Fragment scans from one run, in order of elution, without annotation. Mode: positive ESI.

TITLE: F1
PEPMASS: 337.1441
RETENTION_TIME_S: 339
M/Z,norm. int. %
65.008,5
86.985,5
86.994,5
125.020,100
134.018,46
146.983,16
146.995,5
158.023,11
162.007,5
176.034,55
183.998,5
184.099,81
//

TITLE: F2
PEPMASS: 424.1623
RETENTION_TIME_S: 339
M/Z,norm. int. %
128.957,18
134.014,18
134.021,6
162.023,12
162.103,6
162.121,6
176.040,100
184.007,6
295.036,6
307.103,6
329.087,6
//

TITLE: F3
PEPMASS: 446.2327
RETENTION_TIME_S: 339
M/Z,norm. int. %
125.020,30
128.957,18
134.006,3
134.026,6
136.038,3
162.017,3
176.040,36
184.087,100
282.002,3
311.083,3
315.068,6
315.091,3
329.099,12
335.099,6
363.982,3
//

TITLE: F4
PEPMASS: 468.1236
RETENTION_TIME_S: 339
M/Z,norm. int. %
128.949,6
134.011,6
162.023,17
176.044,100
184.089,55
184.108,17
206.070,6
233.083,6
315.066,23
315.103,12
329.082,23
329.112,12
337.127,12
337.145,17
337.155,17
385.936,6
//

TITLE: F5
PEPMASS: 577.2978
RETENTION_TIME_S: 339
M/Z,norm. int. %
128.946,20
136.051,20
154.067,20
184.093,100
315.083,40
315.146,20
315.161,80
329.097,40
435.063,40
446.073,20
//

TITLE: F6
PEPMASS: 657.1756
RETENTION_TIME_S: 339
M/Z,norm. int. %
176.029,50
274.097,100
329.079,50
329.094,100
329.117,100
435.040,100
435.075,50
504.119,50
504.141,50
546.062,50
639.152,50
639.205,50
640.144,100
//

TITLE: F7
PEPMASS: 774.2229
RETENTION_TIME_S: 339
M/Z,norm. int. %
468.127,100
468.163,33
482.137,100
482.161,33
//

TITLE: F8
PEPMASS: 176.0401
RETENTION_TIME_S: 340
M/Z,norm. int. %
62.982,50
86.995,100
134.015,50
142.997,25
//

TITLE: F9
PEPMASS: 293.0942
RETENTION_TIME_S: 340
M/Z,norm. int. %
60.081,4
84.967,6
85.021,2
85.033,2
102.088,4
103.037,8
120.000,6
128.955,22
134.010,4
134.023,6
136.051,2
144.013,2
144.997,4
158.021,2
158.032,2
162.032,6
162.112,100
176.032,4
176.040,8
//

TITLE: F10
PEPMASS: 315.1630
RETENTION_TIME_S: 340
M/Z,norm. int. %
120.000,5
125.019,100
134.019,19
144.993,5
158.027,9
162.032,14
162.109,14
176.036,19
184.097,57
//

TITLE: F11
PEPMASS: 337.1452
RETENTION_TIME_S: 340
M/Z,norm. int. %
125.019,100
134.016,17
158.020,4
158.030,4
166.977,4
176.040,71
176.051,45
183.994,4
184.101,65
226.041,4
//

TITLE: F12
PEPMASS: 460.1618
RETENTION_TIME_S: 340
M/Z,norm. int. %
134.015,11
176.044,100
311.090,4
329.094,54
329.123,7
460.162,4
//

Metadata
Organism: Homo sapiens
MS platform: ABI Sciex 6600 TripleTOF
Study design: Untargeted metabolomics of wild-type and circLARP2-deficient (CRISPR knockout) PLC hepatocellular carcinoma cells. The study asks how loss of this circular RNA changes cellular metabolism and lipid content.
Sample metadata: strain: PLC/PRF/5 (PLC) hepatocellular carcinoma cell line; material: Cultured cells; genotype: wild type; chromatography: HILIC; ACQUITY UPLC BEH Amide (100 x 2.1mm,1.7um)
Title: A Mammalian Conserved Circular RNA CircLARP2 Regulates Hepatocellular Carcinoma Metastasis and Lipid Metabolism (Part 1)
